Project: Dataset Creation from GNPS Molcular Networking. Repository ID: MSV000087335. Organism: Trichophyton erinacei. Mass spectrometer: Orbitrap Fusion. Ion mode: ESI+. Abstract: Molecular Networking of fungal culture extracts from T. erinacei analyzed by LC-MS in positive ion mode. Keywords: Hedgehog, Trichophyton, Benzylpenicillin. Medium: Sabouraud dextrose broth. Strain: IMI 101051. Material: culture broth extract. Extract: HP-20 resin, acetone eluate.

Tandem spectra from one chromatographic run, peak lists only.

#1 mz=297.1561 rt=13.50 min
269.143=9999,
186.099=6498,
279.164=6464,
261.156=3466,
229.130=2438,
280.048=2068,
201.174=1913,
184.097=1775,
252.987=1582,
251.210=1554,
212.176=1455,
197.988=1203,
270.113=1019,
200.000=965,
183.072=875,
290.881=840,
239.810=812,
213.056=812,
262.181=782,
226.176=754,
150.057=608,
199.130=599,
253.995=583,
127.024=552,
226.929=552,
208.050=546,
224.942=510,
142.146=474,
169.911=463,
242.159=453,
265.720=425,
177.992=388,
193.113=387,
240.908=378,
143.150=377,
280.763=358

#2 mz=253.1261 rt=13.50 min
235.145=9999,
217.186=1870,
236.063=1216,
147.076=906,
211.075=872,
225.120=847,
193.112=799,
191.181=750,
212.088=694,
127.128=666,
165.062=651,
207.148=589,
189.213=583,
226.095=572,
175.219=478,
137.172=382,
224.146=371,
145.097=336

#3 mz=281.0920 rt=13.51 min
251.076=9999,
225.077=7958,
252.069=3369,
195.022=3200,
225.968=2328,
235.067=2167,
253.119=1988,
207.118=1583,
237.204=1516,
263.088=1341,
222.116=997,
208.012=908,
223.147=869,
238.089=814,
209.094=787,
236.055=698,
196.037=661,
239.098=550,
224.082=531,
254.020=525,
263.985=516,
221.149=511,
234.102=498,
211.066=497,
197.094=387,
206.261=374,
262.083=353,
131.961=317,
182.974=305,
169.190=301

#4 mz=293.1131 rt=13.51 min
265.105=9999,
249.165=2695,
264.085=2417,
275.104=1918,
283.085=1579,
274.165=1410,
266.028=1334,
247.109=859,
276.110=767,
248.260=752,
251.076=632,
235.842=579,
246.080=542,
257.018=511,
217.023=318,
220.228=311

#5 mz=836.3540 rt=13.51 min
399.174=9999,
666.297=4794,
456.166=4526,
721.272=2654,
400.177=2053,
667.316=1817,
286.135=1795,
551.218=1214,
457.126=1129,
703.288=1027,
723.281=875,
722.252=771,
739.316=753,
438.198=719,
341.142=682,
818.459=566,
665.409=487,
704.354=439,
353.302=432,
398.240=431,
664.276=429,
579.246=399,
685.326=359,
740.275=356,
552.345=345,
800.424=343,
381.300=324,
648.400=316

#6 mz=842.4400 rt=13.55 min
824.399=9999,
825.360=3774,
814.437=3071,
729.360=1316,
815.428=1144,
714.412=1120,
627.346=751,
711.339=674,
601.290=578,
797.387=564,
740.386=518,
672.335=447,
771.397=419,
712.347=365,
730.347=356,
715.356=355,
559.293=345,
525.304=331,
696.349=330

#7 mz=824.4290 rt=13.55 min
806.392=9999,
796.429=8774,
506.229=7890,
637.329=6337,
711.323=6186,
807.389=6088,
566.288=5937,
609.324=5200,
797.439=4975,
490.277=3786,
507.190=3440,
739.357=3332,
449.188=3242,
610.300=2868,
781.340=2676,
619.337=2541,
567.225=2398,
712.328=2373,
753.379=2373,
677.361=2280,
638.315=2239,
696.333=2206,
509.252=2049,
750.340=1902,
505.333=1758,
675.315=1723,
754.368=1664,
789.378=1645,
694.286=1583,
697.343=1581,
788.361=1560,
666.319=1540,
782.388=1431,
779.426=1413,
450.213=1377,
678.365=1373

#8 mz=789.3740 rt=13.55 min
601.314=9999,
602.282=3076,
573.325=2474,
574.328=850,
488.250=617

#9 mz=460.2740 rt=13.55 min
443.207=9999,
386.190=8598,
375.157=3828,
273.129=2776,
444.237=1760,
387.215=1369,
415.221=1252,
442.287=1113,
347.277=1003,
245.166=856,
211.116=537,
274.078=477,
296.259=432,
188.122=392,
239.138=376,
376.167=366,
358.247=330

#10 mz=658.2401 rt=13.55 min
640.254=9999,
641.217=9950,
639.281=9208,
629.348=4897,
622.280=4572,
630.252=4484,
621.340=3022,
591.216=2497,
631.566=2313,
614.258=1876,
525.989=1824,
612.286=1780,
636.232=1756,
488.233=1739,
516.044=1572,
589.203=1471,
453.107=1457,
558.079=1420,
545.289=1368,
611.301=1334,
546.766=1245,
498.181=1193,
470.203=1184,
597.549=1174,
245.100=1161,
613.257=1132,
583.146=1122,
569.059=1072,
563.820=972,
527.378=897,
396.115=872,
540.060=861,
560.330=854,
586.503=846,
411.290=843,
221.170=801

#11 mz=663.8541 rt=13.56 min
655.302=9999,
633.337=2300,
382.289=1285,
283.180=841,
415.138=813,
306.998=631,
309.217=596,
536.317=542,
641.717=473,
587.228=460,
645.654=444,
327.225=444,
338.028=434,
360.212=418,
294.177=415,
619.699=372,
649.329=370,
544.897=362,
459.135=361,
503.163=348

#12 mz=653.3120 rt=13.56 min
636.165=9999,
634.182=9579,
635.220=7602,
625.353=4480,
617.151=4021,
608.183=3388,
508.273=2824,
620.523=2678,
539.211=2676,
578.277=2297,
449.134=2291,
611.245=2225,
416.094=2220,
587.200=2079,
616.093=2070,
606.276=2068,
555.151=1787,
527.158=1626,
521.098=1601,
626.281=1559,
563.088=1544,
490.042=1516,
509.199=1516,
564.112=1512,
538.179=1404,
519.158=1383,
536.046=1349,
554.276=1335,
429.207=1286,
522.135=1274,
510.094=1229,
460.065=1168,
362.097=1147,
605.255=1127,
396.169=1122,
440.446=1108

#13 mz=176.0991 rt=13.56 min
148.152=9999,
158.100=2147,
131.093=1112,
147.175=975,
108.016=931,
149.104=898,
134.095=865,
146.016=418,
119.087=409,
133.101=409

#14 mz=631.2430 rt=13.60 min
613.227=9999,
612.246=4917,
584.183=4309,
587.119=2580,
516.195=2483,
585.276=2361,
596.328=1925,
466.191=1837,
559.290=1803,
586.290=1728,
404.167=1727,
622.731=1714,
614.105=1691,
518.112=1471,
555.206=1424,
603.206=1276,
582.354=1254,
448.080=1157,
353.190=1149,
513.253=1049,
511.126=1042,
267.208=1030,
621.130=1030,
601.135=1028,
574.067=1003,
604.236=992,
561.200=991,
602.214=981,
517.135=973,
617.198=922,
432.205=910,
534.302=906,
504.058=903,
487.994=898,
573.207=835,
533.020=821

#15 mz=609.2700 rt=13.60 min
590.231=9999,
591.216=7699,
562.213=6576,
592.201=3459,
563.274=3156,
580.301=2296,
461.130=1935,
374.027=1213,
443.150=1180,
582.337=1017,
348.253=1008,
462.227=873,
593.087=748,
561.294=730,
520.201=704,
375.219=688,
573.091=683,
581.226=672,
564.246=665,
447.983=578,
543.176=544,
574.242=542,
422.244=539,
555.227=518,
338.998=515,
478.022=476,
506.347=356,
548.143=335,
451.152=327,
488.119=322,
565.417=322,
511.221=314,
495.312=302

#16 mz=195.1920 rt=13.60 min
167.130=9999,
148.161=4108,
138.077=2812,
176.086=1299,
139.140=731,
177.070=673,
152.105=549,
149.158=453,
82.077=441,
112.088=367

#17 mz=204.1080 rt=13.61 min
148.080=9999,
176.052=6523,
177.103=1589,
149.099=765,
175.092=319

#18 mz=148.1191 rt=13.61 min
131.091=9999,
107.116=7109,
133.170=4736,
119.140=2239,
105.074=2073,
120.074=1699,
106.031=1550,
132.088=1509,
93.062=915,
121.136=801,
91.020=773,
108.041=680,
78.915=596,
55.946=405

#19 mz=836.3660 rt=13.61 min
399.154=9999,
666.316=4877,
456.196=3940,
721.273=2778,
667.291=1711,
400.159=1573,
286.127=1369,
551.212=1095,
438.171=981,
722.263=900,
723.305=868,
457.209=854,
703.302=816,
341.188=736,
739.230=586,
818.290=542,
740.315=496,
353.122=433,
664.273=398,
398.196=391,
800.527=391,
455.336=390,
648.324=384,
819.344=369,
523.249=353,
704.391=352,
552.189=327,
724.342=311,
665.599=310,
410.245=307

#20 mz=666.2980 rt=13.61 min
456.229=9999,
399.207=7548,
579.281=5112,
648.306=4626,
551.270=2619,
286.192=1468,
523.086=1311,
341.149=1194,
457.273=954,
400.296=909,
455.212=770,
569.323=756,
649.313=742,
552.175=555,
580.143=476,
494.238=417,
650.054=413,
286.936=311

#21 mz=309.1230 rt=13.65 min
281.096=9999,
299.080=2507,
282.074=1572,
261.076=1011,
300.092=477,
233.078=334

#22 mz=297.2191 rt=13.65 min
279.134=9999,
261.217=7529,
269.128=5869,
201.170=4616,
186.183=3466,
251.103=1954,
280.102=1783,
87.077=1592,
183.980=1422,
228.940=1373,
212.102=1272,
193.033=1227,
182.940=908,
243.103=895,
121.059=885,
270.126=878,
281.019=676,
212.898=666,
197.010=650,
215.133=565,
158.093=542,
255.050=524,
239.023=517,
112.004=510,
198.187=494,
291.006=469,
256.047=445,
138.082=413,
150.135=403,
195.003=373,
205.197=359,
284.326=353,
180.073=350,
249.166=350,
228.026=349,
181.929=339

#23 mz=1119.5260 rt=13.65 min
739.321=9999,
740.340=1311,
761.368=1230,
381.232=908,
818.369=708,
438.251=702,
569.245=450,
353.218=438,
762.355=343

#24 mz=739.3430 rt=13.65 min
438.212=9999,
569.227=7968,
302.166=6703,
353.199=3982,
410.248=3625,
381.208=3369,
551.246=1857,
570.274=1855,
439.219=1626,
420.198=1540,
359.184=1438,
268.187=873,
354.144=806,
411.101=720,
626.339=707,
303.129=666,
721.337=659,
392.150=581,
382.142=541,
552.211=506,
482.231=491,
278.194=423,
664.333=405,
296.149=366,
393.151=347,
360.148=321

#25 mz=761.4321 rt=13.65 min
381.194=9999,
353.177=4643,
733.325=2123,
382.121=1378,
551.314=1323,
354.096=635,
743.210=600,
268.083=475,
494.439=326

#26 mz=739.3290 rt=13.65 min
438.206=9999,
569.234=7987,
302.094=6786,
353.174=4487,
381.193=4233,
570.210=2624,
410.217=2524,
439.199=2016,
551.263=1764,
359.116=1734,
354.187=1316,
420.219=1285,
268.105=1257,
721.287=1005,
303.056=969,
626.282=905,
382.250=782,
392.207=756,
411.167=646,
482.284=573,
325.097=473,
278.105=463,
523.319=449,
552.161=448,
393.303=409,
365.218=391,
627.305=373,
664.269=360,
722.217=331

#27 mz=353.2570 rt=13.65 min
268.170=9999,
240.109=6230,
183.123=1783,
154.098=1733,
297.212=951,
329.069=928,
240.951=927,
325.039=914,
324.108=793,
181.957=615,
186.931=607,
282.162=559,
335.181=516,
335.963=374,
309.922=368

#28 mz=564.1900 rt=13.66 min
536.133=9999,
417.091=7934,
518.188=4992,
546.195=3584,
302.167=2229,
537.144=2081,
399.117=1484,
519.147=1483,
245.078=1481,
418.113=1256,
320.136=1199,
547.242=1167,
535.220=1157,
284.124=1086,
545.300=1074,
274.065=617,
400.114=601,
520.145=475,
534.382=357

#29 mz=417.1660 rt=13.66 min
302.131=9999,
245.113=6659,
389.138=4248,
345.168=3608,
371.114=1918,
303.141=848,
245.990=787,
346.167=498,
390.101=449,
399.097=348,
202.996=306

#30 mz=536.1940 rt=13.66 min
417.075=9999,
519.195=2208,
518.140=1827,
371.182=724,
520.197=716,
418.050=671,
235.133=374

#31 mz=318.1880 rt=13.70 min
261.153=9999,
233.156=5414,
262.135=1305,
120.126=615,
273.114=579,
234.135=482

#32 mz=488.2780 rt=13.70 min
460.250=9999,
375.181=1771,
470.250=1069,
461.300=871,
443.239=657,
459.483=317

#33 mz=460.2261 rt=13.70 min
443.221=9999,
386.171=7924,
375.214=4519,
273.138=2107,
444.234=2047,
387.240=2044,
442.300=1610,
347.165=1412,
415.292=972,
274.007=816,
376.398=747,
245.131=710,
341.255=579,
416.262=471,
239.101=373,
296.212=363,
313.222=319

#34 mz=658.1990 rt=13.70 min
640.261=9999,
639.296=8232,
641.188=7470,
630.238=3474,
544.226=3298,
629.418=3271,
509.055=2575,
649.200=2324,
613.109=2314,
561.193=2103,
560.129=1958,
622.199=1870,
621.102=1848,
582.724=1809,
592.163=1765,
542.173=1755,
516.173=1429,
587.183=1399,
586.403=1368,
530.236=1334,
491.134=1333,
610.167=1326,
488.259=1323,
628.409=1284,
648.564=1234,
581.301=1212,
520.256=1097,
558.128=1086,
649.814=1075,
529.209=1071,
645.250=1053,
340.021=1015,
470.160=1005,
457.116=975,
609.226=947,
546.105=933

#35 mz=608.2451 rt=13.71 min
590.259=9999,
562.251=7358,
591.169=2978,
563.217=2455,
443.192=1813,
461.137=1787,
348.213=1599,
589.379=1297,
580.169=1113,
444.159=843,
374.177=701,
564.056=527,
571.234=523,
579.210=496,
572.158=456,
561.191=454,
492.135=413,
550.117=388,
488.209=319,
581.276=318,
573.135=301

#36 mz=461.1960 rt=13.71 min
374.140=9999,
433.255=5717,
443.147=5380,
201.155=2937,
375.027=2602,
298.096=1180,
444.132=1138,
434.099=863,
323.078=765,
416.220=493,
202.048=449,
346.120=423,
415.155=325

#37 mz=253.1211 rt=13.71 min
166.114=9999,
207.147=6181,
235.101=2614,
167.129=1283,
208.128=876,
120.030=323

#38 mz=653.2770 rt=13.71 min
635.263=9999,
634.193=5024,
636.223=3986,
625.214=2580,
617.111=2505,
624.249=2276,
608.206=1881,
589.231=1774,
626.290=1545,
607.237=1523,
579.065=1371,
605.160=1233,
242.104=1207,
616.174=1205,
536.116=1117,
609.461=928,
477.158=877,
423.946=845,
586.171=819,
618.148=804,
633.300=800,
538.301=765,
488.137=763,
630.453=760,
424.984=754,
643.793=746,
497.112=714,
537.390=708,
507.182=704,
321.122=695,
391.272=638,
480.172=622,
408.117=582,
368.103=580,
531.389=579,
413.127=565

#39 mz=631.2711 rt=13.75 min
612.238=9999,
584.211=8173,
613.235=7050,
603.215=5219,
614.183=3296,
517.056=3103,
359.168=2871,
602.301=2756,
565.208=2063,
518.348=1665,
297.774=1527,
585.294=1504,
484.161=1455,
559.918=1317,
595.096=1305,
466.156=1185,
556.318=1085,
417.050=1078,
404.187=1056,
571.259=1022,
563.304=1008,
345.102=1005,
482.964=950,
502.091=920,
357.204=914,
420.999=856,
559.147=841,
528.299=831,
476.203=824,
420.069=814,
408.125=782,
594.191=776,
500.170=749,
598.269=748,
550.243=743,
515.506=739

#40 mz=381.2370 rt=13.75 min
353.186=9999,
250.120=2788,
354.133=1063,
268.141=767,
364.130=481,
251.014=456,
352.430=368
